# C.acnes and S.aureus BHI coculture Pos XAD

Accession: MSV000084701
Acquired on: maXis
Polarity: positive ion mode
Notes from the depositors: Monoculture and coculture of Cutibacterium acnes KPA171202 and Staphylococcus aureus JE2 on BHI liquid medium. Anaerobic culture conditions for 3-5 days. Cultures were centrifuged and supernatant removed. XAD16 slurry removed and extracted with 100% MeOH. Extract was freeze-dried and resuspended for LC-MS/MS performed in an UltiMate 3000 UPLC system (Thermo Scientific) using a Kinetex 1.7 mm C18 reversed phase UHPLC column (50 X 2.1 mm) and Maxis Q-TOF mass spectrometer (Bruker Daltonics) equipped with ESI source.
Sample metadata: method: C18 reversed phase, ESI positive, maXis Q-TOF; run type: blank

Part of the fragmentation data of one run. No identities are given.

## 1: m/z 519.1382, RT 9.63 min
149.044  9 | 167.055  52 | 168.055  7 | 221.083  8 | 223.063  9
225.041  19 | 239.092  11 | 281.054  12 | 283.034  8 | 284.036  5
299.060  100 | 300.062  24 | 301.061  8 | 302.062  5 | 344.976  21
345.971  7 | 346.971  4 | 359.028  10 | 415.029  6

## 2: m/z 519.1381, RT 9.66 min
148.007  7 | 167.054  63 | 168.058  13 | 198.969  10 | 223.055  8
225.042  18 | 226.044  8 | 234.018  11 | 237.121  10 | 239.094  10
278.121  7 | 281.055  18 | 283.033  19 | 299.020  7 | 299.061  100
300.067  14 | 334.173  8 | 344.975  13 | 345.983  8 | 359.035  7
360.028  6 | 361.036  6 | 376.178  6 | 415.034  6 | 417.023  7
431.229  9 | 490.272  7 | 517.373  12

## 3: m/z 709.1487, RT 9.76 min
147.060  3 | 176.980  4 | 224.063  8 | 225.054  4 | 271.062  4
288.093  4 | 299.071  5 | 301.069  4 | 302.056  4 | 327.130  3
341.040  4 | 355.076  5 | 356.067  10 | 357.068  18 | 358.074  4
359.025  4 | 374.083  6 | 399.038  4 | 425.005  4 | 431.081  9
452.209  4 | 707.483  5 | 709.150  100

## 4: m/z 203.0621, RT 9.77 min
102.090  5 | 107.059  4 | 114.130  6 | 118.064  5 | 120.062  5
121.059  5 | 122.072  6 | 135.054  5 | 142.084  5 | 161.071  5
163.031  16 | 163.080  5 | 164.036  6 | 187.033  6 | 188.040  24
201.122  8 | 203.062  100

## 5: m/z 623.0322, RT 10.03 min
125.992  6 | 269.935  4 | 287.949  7 | 289.939  9 | 290.928  5
291.936  4 | 309.947  4 | 329.958  6 | 331.952  12 | 333.948  5
349.966  5 | 351.958  12 | 352.942  6 | 353.951  6 | 393.971  13
395.962  4 | 413.974  18 | 415.973  18 | 455.985  18 | 457.987  5
475.991  20 | 477.988  25 | 478.990  6 | 540.004  100 | 541.012  11
558.014  32 | 623.031  94

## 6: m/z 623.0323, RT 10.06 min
125.991  6 | 267.944  4 | 269.935  4 | 287.947  6 | 289.941  5
290.923  4 | 291.939  5 | 329.957  5 | 331.951  12 | 351.958  10
353.952  4 | 373.966  4 | 391.964  5 | 393.970  17 | 395.971  4
413.977  15 | 415.970  9 | 455.985  14 | 457.983  8 | 475.993  19
477.990  34 | 540.008  92 | 541.009  10 | 558.012  29 | 623.034  100

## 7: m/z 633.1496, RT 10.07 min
167.055  3 | 223.062  6 | 224.065  5 | 225.047  7 | 226.044  5
227.039  4 | 285.010  7 | 286.011  4 | 287.007  6 | 299.061  7
300.062  8 | 301.060  11 | 302.059  3 | 303.021  3 | 305.014  2
355.070  10 | 356.068  8 | 357.067  17 | 358.067  6 | 359.027  3
359.067  3 | 360.031  2 | 361.028  5 | 373.099  2 | 374.089  2
375.075  2 | 431.087  2 | 633.150  100

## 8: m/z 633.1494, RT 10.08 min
167.055  4 | 223.063  10 | 224.064  6 | 225.047  8 | 226.042  4
227.041  4 | 285.008  7 | 286.010  5 | 287.007  8 | 299.062  10
300.061  8 | 301.059  12 | 302.059  3 | 303.018  3 | 304.016  2
305.015  3 | 355.070  10 | 356.070  10 | 357.067  18 | 358.067  8
359.027  4 | 359.058  2 | 360.027  3 | 361.026  7 | 362.025  3
373.097  3 | 375.079  3 | 633.149  100

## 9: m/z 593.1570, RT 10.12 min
149.044  11 | 167.055  43 | 168.058  11 | 225.041  15 | 239.094  87
240.096  11 | 266.995  16 | 268.985  10 | 281.048  12 | 283.026  8
285.008  100 | 286.010  19 | 287.013  16 | 299.060  62 | 300.059  24
301.061  16 | 303.020  36 | 304.021  11 | 310.310  22 | 311.310  7
344.977  18 | 355.067  94 | 356.075  29 | 357.064  12 | 373.078  10
418.989  14 | 419.990  8 | 421.002  15

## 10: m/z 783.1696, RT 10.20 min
124.089  4 | 223.066  13 | 224.064  5 | 225.060  9 | 229.158  4
285.008  6 | 299.060  14 | 300.058  5 | 301.055  8 | 355.062  11
356.069  12 | 357.081  8 | 358.062  5 | 359.015  5 | 360.027  6
361.022  3 | 372.120  3 | 373.082  4 | 375.073  5 | 377.085  4
429.084  4 | 430.081  4 | 431.084  5 | 495.260  9 | 496.262  3
551.331  6 | 663.465  7 | 783.166  100

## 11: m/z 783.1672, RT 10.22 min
100.961  4 | 124.086  5 | 223.061  7 | 225.040  5 | 226.046  7
265.139  3 | 270.973  3 | 281.047  5 | 283.051  4 | 285.012  4
287.003  5 | 299.057  8 | 300.063  6 | 301.059  4 | 355.061  5
356.076  7 | 357.071  7 | 359.037  4 | 361.029  4 | 371.060  5
372.096  6 | 373.098  3 | 375.084  4 | 432.054  4 | 551.321  8
607.391  5 | 663.447  5 | 783.169  100

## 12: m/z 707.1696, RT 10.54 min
167.056  4 | 223.063  9 | 224.063  6 | 225.046  7 | 226.042  2
285.010  5 | 286.007  3 | 299.061  10 | 300.059  4 | 301.059  8
302.058  2 | 355.070  10 | 356.072  9 | 357.069  16 | 358.068  6
359.027  7 | 360.027  6 | 361.026  10 | 362.028  3 | 371.101  2
372.100  3 | 373.096  5 | 374.084  2 | 375.075  4 | 429.088  3
431.089  5 | 432.089  2 | 707.169  100

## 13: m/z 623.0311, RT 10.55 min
125.990  4 | 250.908  4 | 274.934  4 | 287.947  9 | 289.947  6
290.923  6 | 292.925  6 | 329.960  6 | 331.951  7 | 351.959  8
373.971  4 | 393.966  20 | 395.967  5 | 411.979  4 | 413.975  18
415.972  17 | 435.984  4 | 455.985  15 | 475.991  21 | 476.989  5
477.989  46 | 494.001  6 | 540.008  100 | 541.008  11 | 558.015  26
602.013  6 | 621.414  5 | 623.032  83

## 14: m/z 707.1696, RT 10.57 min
167.055  3 | 223.063  7 | 224.063  3 | 225.048  4 | 226.046  2
285.009  5 | 286.010  3 | 287.007  3 | 299.061  8 | 300.062  4
301.059  6 | 302.060  2 | 303.018  2 | 355.068  10 | 356.070  8
357.067  14 | 358.067  4 | 359.026  6 | 360.028  5 | 361.025  7
362.025  2 | 371.101  2 | 372.101  2 | 373.098  3 | 374.091  2
430.087  2 | 431.086  3 | 707.169  100

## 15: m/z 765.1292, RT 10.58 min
707.171  100 | 708.168  58 | 709.167  43 | 710.162  11

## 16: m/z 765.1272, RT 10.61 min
707.168  100 | 708.171  70 | 709.167  43 | 710.166  17

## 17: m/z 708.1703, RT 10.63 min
167.057  2 | 168.055  3 | 223.065  7 | 224.066  3 | 225.060  6
285.008  5 | 286.010  5 | 287.006  4 | 299.063  7 | 300.059  8
301.057  10 | 302.053  3 | 305.023  2 | 355.068  5 | 356.072  7
357.067  15 | 358.069  5 | 359.034  4 | 360.028  6 | 361.025  12
362.025  3 | 363.024  4 | 373.090  3 | 374.096  2 | 375.088  3
431.089  3 | 433.087  2 | 708.172  100

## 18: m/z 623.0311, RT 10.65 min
248.979  5 | 289.945  4 | 290.929  6 | 291.938  7 | 309.948  4
329.958  6 | 331.951  8 | 349.967  6 | 351.963  8 | 353.963  4
373.962  6 | 393.971  13 | 411.971  4 | 413.978  8 | 415.974  20
455.984  25 | 457.983  8 | 475.991  15 | 477.991  38 | 540.006  100
541.011  7 | 558.015  20 | 623.031  62

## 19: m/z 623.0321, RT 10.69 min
204.976  4 | 274.931  5 | 289.940  7 | 291.936  7 | 309.942  5
329.957  4 | 331.957  8 | 351.950  4 | 352.948  5 | 393.972  20
395.961  6 | 413.982  17 | 415.973  8 | 455.989  13 | 475.994  17
477.988  40 | 540.003  100 | 541.008  9 | 557.956  4 | 558.012  22
559.030  5 | 621.422  4 | 623.032  87

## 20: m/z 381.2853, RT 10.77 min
110.096  6 | 112.074  7 | 158.135  7 | 178.121  6 | 180.098  7
182.115  11 | 183.095  5 | 206.117  7 | 208.136  6 | 219.154  5
225.155  8 | 234.106  25 | 235.149  6 | 236.127  11 | 240.099  6
250.134  7 | 263.176  8 | 264.136  7 | 264.175  7 | 273.161  6
279.171  17 | 291.167  64 | 292.174  10 | 322.212  5 | 336.229  100
337.219  7 | 379.266  8 | 381.284  74

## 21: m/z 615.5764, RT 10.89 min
167.050  7 | 209.007  5 | 211.146  5 | 223.063  68 | 224.065  37
225.042  59 | 226.045  13 | 227.037  23 | 242.085  5 | 281.055  12
282.048  9 | 283.045  7 | 285.007  12 | 286.010  9 | 298.091  9
299.060  100 | 300.065  57 | 301.060  48 | 302.056  6 | 303.023  10
355.068  36 | 356.068  32 | 357.065  20 | 358.070  10 | 373.080  12
559.514  25 | 560.529  7 | 615.576  75

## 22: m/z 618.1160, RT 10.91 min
223.065  10 | 225.055  13 | 227.045  6 | 228.042  7 | 269.948  6
287.008  7 | 300.061  11 | 301.056  9 | 302.061  11 | 331.956  7
351.965  7 | 357.077  10 | 358.062  10 | 393.970  8 | 413.973  6
415.140  6 | 415.985  5 | 455.989  12 | 475.989  5 | 477.990  18
540.007  35 | 558.019  18 | 559.511  32 | 560.515  9 | 575.306  7
615.578  51 | 616.583  18 | 618.118  100

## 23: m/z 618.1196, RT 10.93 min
204.969  11 | 216.000  8 | 223.066  8 | 227.038  15 | 229.014  8
229.153  8 | 245.937  8 | 289.949  9 | 300.058  10 | 301.051  18
302.055  8 | 311.947  8 | 332.934  12 | 351.963  9 | 357.063  10
393.966  24 | 435.987  9 | 455.985  16 | 475.997  22 | 477.983  34
540.005  90 | 558.020  18 | 558.169  10 | 559.516  31 | 560.522  16
615.574  75 | 616.581  50 | 618.118  100

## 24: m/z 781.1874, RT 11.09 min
167.054  4 | 223.063  6 | 224.064  3 | 225.046  3 | 285.008  4
286.010  2 | 287.006  2 | 299.061  10 | 300.062  7 | 301.058  5
303.018  2 | 355.068  14 | 356.068  10 | 357.067  11 | 358.067  4
359.028  6 | 360.028  6 | 361.026  6 | 362.025  2 | 371.098  4
372.102  3 | 373.096  4 | 374.088  2 | 375.086  1 | 429.087  2
430.089  3 | 431.085  2 | 781.189  100

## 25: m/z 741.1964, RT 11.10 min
149.042  9 | 167.055  42 | 168.053  4 | 225.043  20 | 226.045  6
239.096  27 | 240.095  11 | 281.051  12 | 285.009  9 | 299.061  100
300.060  23 | 301.057  12 | 341.015  5 | 344.973  18 | 345.979  6
355.069  16 | 356.069  6 | 359.028  49 | 360.031  7 | 361.022  7
415.036  13 | 416.033  7 | 417.031  5 | 429.088  5 | 503.101  4

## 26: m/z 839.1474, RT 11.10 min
781.191  100 | 782.190  58 | 783.188  48 | 784.184  16

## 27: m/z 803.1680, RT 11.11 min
137.002  8 | 211.018  6 | 285.043  14 | 359.055  53 | 360.056  11
361.052  7 | 467.102  70 | 468.103  34 | 469.099  15 | 541.120  100
542.121  41 | 543.118  29 | 544.116  10 | 616.130  6 | 617.140  5
803.170  4

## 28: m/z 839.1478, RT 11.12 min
781.187  100 | 782.188  73 | 783.186  58 | 784.189  17

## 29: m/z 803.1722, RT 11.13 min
211.016  7 | 285.038  17 | 286.043  4 | 299.060  6 | 355.068  6
359.054  56 | 360.057  14 | 361.050  6 | 393.084  5 | 433.072  5
467.101  72 | 468.100  36 | 469.100  20 | 470.093  7 | 541.120  100
542.124  32 | 543.117  30 | 544.112  5 | 615.139  8 | 616.132  8

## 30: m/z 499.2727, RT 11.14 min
254.044  6 | 306.032  5 | 334.254  9 | 499.272  100

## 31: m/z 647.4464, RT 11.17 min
119.085  6 | 173.076  5 | 195.101  6 | 197.129  7 | 391.207  23
396.159  6 | 453.358  9 | 462.137  6 | 467.378  10 | 475.332  11
489.352  33 | 490.345  7 | 509.242  15 | 544.296  5 | 587.574  7
588.541  7 | 589.540  5 | 606.305  15 | 607.295  7 | 647.448  100

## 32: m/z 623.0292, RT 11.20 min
119.089  6 | 265.946  6 | 267.938  10 | 269.938  6 | 274.931  6
287.045  6 | 287.957  12 | 331.956  11 | 332.952  6 | 351.956  17
352.949  11 | 353.953  8 | 393.967  25 | 395.965  7 | 413.981  16
415.975  17 | 455.985  15 | 456.987  7 | 475.997  12 | 477.991  42
540.005  100 | 541.003  11 | 557.957  8 | 558.023  27 | 559.018  8
602.025  7 | 621.346  6 | 623.028  77

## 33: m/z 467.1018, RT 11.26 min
119.090  3 | 170.063  4 | 203.065  6 | 209.071  3 | 221.067  3
226.057  3 | 238.018  4 | 245.085  3 | 279.028  3 | 303.176  3
356.147  3 | 360.121  3 | 467.101  100

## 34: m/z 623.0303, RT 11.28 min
125.994  14 | 164.995  8 | 269.933  9 | 287.938  9 | 289.942  16
291.948  9 | 329.957  9 | 331.954  9 | 334.951  7 | 336.956  7
349.974  10 | 352.941  9 | 354.948  8 | 393.970  26 | 413.980  16
415.963  13 | 455.993  16 | 457.985  19 | 475.996  31 | 477.986  38
494.004  15 | 540.005  100 | 541.018  15 | 552.264  7 | 558.016  44
580.265  7 | 620.241  7 | 623.036  77

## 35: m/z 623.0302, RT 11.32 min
168.002  6 | 176.071  11 | 226.950  8 | 247.932  8 | 267.940  9
269.931  10 | 273.089  8 | 289.942  9 | 291.941  9 | 331.950  9
332.946  7 | 351.961  19 | 385.184  8 | 393.973  15 | 413.971  18
415.971  18 | 416.963  9 | 455.983  17 | 475.991  17 | 477.005  7
477.984  31 | 478.975  7 | 483.247  7 | 540.004  100 | 558.012  16
560.528  8 | 621.399  12 | 623.026  85

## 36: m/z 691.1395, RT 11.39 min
223.061  2 | 224.066  4 | 225.057  4 | 226.041  3 | 227.042  4
244.089  2 | 281.049  2 | 285.015  2 | 298.025  2 | 299.060  7
300.032  2 | 300.058  4 | 301.015  2 | 301.055  8 | 355.066  4
356.068  4 | 357.067  7 | 358.075  3 | 359.025  2 | 361.017  2
372.103  2 | 383.236  2 | 431.090  2 | 687.475  4 | 688.490  5
689.248  2 | 689.500  3 | 691.138  100

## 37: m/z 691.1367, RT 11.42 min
167.056  1 | 223.062  9 | 224.043  1 | 224.066  3 | 225.045  5
226.009  1 | 226.051  2 | 227.038  2 | 282.046  1 | 297.085  2
298.080  1 | 299.059  8 | 300.059  7 | 301.059  5 | 302.059  2
304.997  1 | 305.034  1 | 355.067  3 | 356.070  5 | 357.070  6
358.072  1 | 359.024  2 | 361.022  2 | 373.090  1 | 432.090  2
687.468  1 | 688.501  2 | 691.136  100

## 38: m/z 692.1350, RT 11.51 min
174.937  29 | 214.997  33 | 218.914  32 | 224.066  32 | 225.059  39
267.003  31 | 299.060  100 | 300.059  34 | 301.066  28 | 356.070  30
357.062  95 | 418.108  35 | 431.099  32

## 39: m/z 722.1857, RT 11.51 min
158.965  16 | 176.069  12 | 214.982  7 | 225.055  12 | 237.082  15
238.080  8 | 282.189  9 | 285.024  9 | 287.003  16 | 299.057  13
301.051  13 | 355.080  15 | 357.071  11 | 358.057  13 | 359.066  13
361.032  13 | 374.097  9 | 414.080  8 | 430.081  8 | 437.190  12
551.328  10 | 589.016  10 | 592.442  8 | 604.165  8 | 653.057  8
675.234  8 | 722.187  100

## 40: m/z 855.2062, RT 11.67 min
167.056  4 | 223.068  4 | 224.064  2 | 225.043  4 | 285.007  5
286.010  2 | 287.010  2 | 299.058  9 | 300.064  5 | 301.064  5
303.019  3 | 355.069  16 | 356.069  10 | 357.065  9 | 358.073  3
359.027  9 | 360.021  8 | 361.022  4 | 362.022  3 | 371.098  4
372.103  3 | 373.094  7 | 374.090  4 | 430.084  2 | 431.085  2
447.121  3 | 448.113  3 | 855.205  100

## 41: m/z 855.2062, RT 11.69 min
167.055  2 | 223.062  6 | 224.065  2 | 225.045  2 | 239.096  2
285.008  2 | 286.009  2 | 287.005  2 | 299.063  9 | 300.061  5
301.059  3 | 303.017  2 | 355.068  13 | 356.069  12 | 357.068  13
358.067  2 | 359.027  7 | 360.029  4 | 361.025  6 | 362.025  2
371.101  4 | 372.102  4 | 373.090  3 | 375.088  2 | 429.090  3
430.084  3 | 431.090  3 | 855.208  100

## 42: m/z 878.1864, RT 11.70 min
137.001  5 | 285.037  6 | 359.054  44 | 360.058  15 | 361.049  4
433.076  30 | 434.076  13 | 435.076  7 | 467.099  46 | 468.100  28
469.101  14 | 541.047  5 | 541.120  100 | 542.120  54 | 543.116  43
544.123  13 | 615.139  16 | 616.139  15 | 617.148  4

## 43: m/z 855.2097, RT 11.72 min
167.056  2 | 223.063  6 | 224.063  2 | 225.045  3 | 285.010  4
286.009  2 | 287.007  2 | 297.082  2 | 299.061  9 | 300.060  5
301.059  5 | 355.069  17 | 356.069  10 | 357.066  11 | 358.069  5
359.029  8 | 360.026  5 | 361.024  5 | 371.103  4 | 372.101  3
373.091  4 | 374.086  2 | 375.087  2 | 429.086  3 | 430.091  2
431.088  4 | 447.117  1 | 855.209  100

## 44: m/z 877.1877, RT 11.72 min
211.021  5 | 285.038  5 | 359.056  29 | 360.054  12 | 361.056  5
433.076  35 | 434.075  11 | 435.078  6 | 467.102  46 | 468.100  18
469.098  7 | 541.120  100 | 542.121  52 | 543.119  34 | 544.124  6
615.145  10 | 616.146  7 | 617.142  6

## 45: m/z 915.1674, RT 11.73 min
433.074  5 | 753.510  5 | 855.067  4 | 855.120  9 | 855.207  100
856.127  5 | 856.212  65 | 857.211  70 | 858.211  37 | 859.207  13
860.208  5 | 915.167  7

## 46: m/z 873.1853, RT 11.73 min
167.062  5 | 211.019  4 | 285.037  6 | 359.057  25 | 433.073  24
434.074  5 | 467.098  29 | 468.098  5 | 541.120  100 | 542.129  10
615.145  10 | 871.193  9 | 873.187  7

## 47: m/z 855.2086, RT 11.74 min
167.053  3 | 223.063  6 | 224.065  2 | 225.042  3 | 285.009  4
286.007  2 | 287.003  2 | 299.062  10 | 300.061  4 | 301.060  4
303.020  2 | 355.069  17 | 356.070  11 | 357.068  13 | 358.067  3
359.028  6 | 360.032  5 | 361.026  5 | 362.027  2 | 371.099  5
372.103  3 | 373.096  4 | 374.085  2 | 375.084  2 | 429.085  3
430.088  3 | 431.087  3 | 855.208  100

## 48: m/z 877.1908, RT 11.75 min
211.019  7 | 285.034  6 | 359.053  46 | 360.056  6 | 361.049  4
433.075  39 | 434.074  11 | 435.072  6 | 467.104  48 | 468.104  19
469.098  8 | 541.118  100 | 542.121  41 | 543.121  33 | 544.112  10
615.134  15 | 616.139  10 | 617.141  5

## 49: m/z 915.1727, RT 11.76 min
223.060  4 | 356.064  6 | 360.026  5 | 855.209  100 | 856.213  98
857.125  5 | 857.214  83 | 858.211  44 | 859.205  16 | 860.209  14
915.175  7

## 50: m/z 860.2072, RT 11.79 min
856.209  42 | 857.211  100 | 858.094  5 | 858.209  100 | 860.195  25

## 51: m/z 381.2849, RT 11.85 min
112.076  8 | 126.090  15 | 132.989  9 | 175.027  7 | 176.060  19
178.085  8 | 178.117  9 | 205.018  5 | 206.123  24 | 219.148  5
225.156  19 | 234.112  48 | 236.124  24 | 247.145  5 | 250.140  11
263.138  8 | 265.155  17 | 279.171  14 | 280.173  6 | 291.136  10
291.169  100 | 292.174  10 | 293.186  10 | 304.192  5 | 322.210  12
336.230  96 | 337.241  18 | 381.285  95
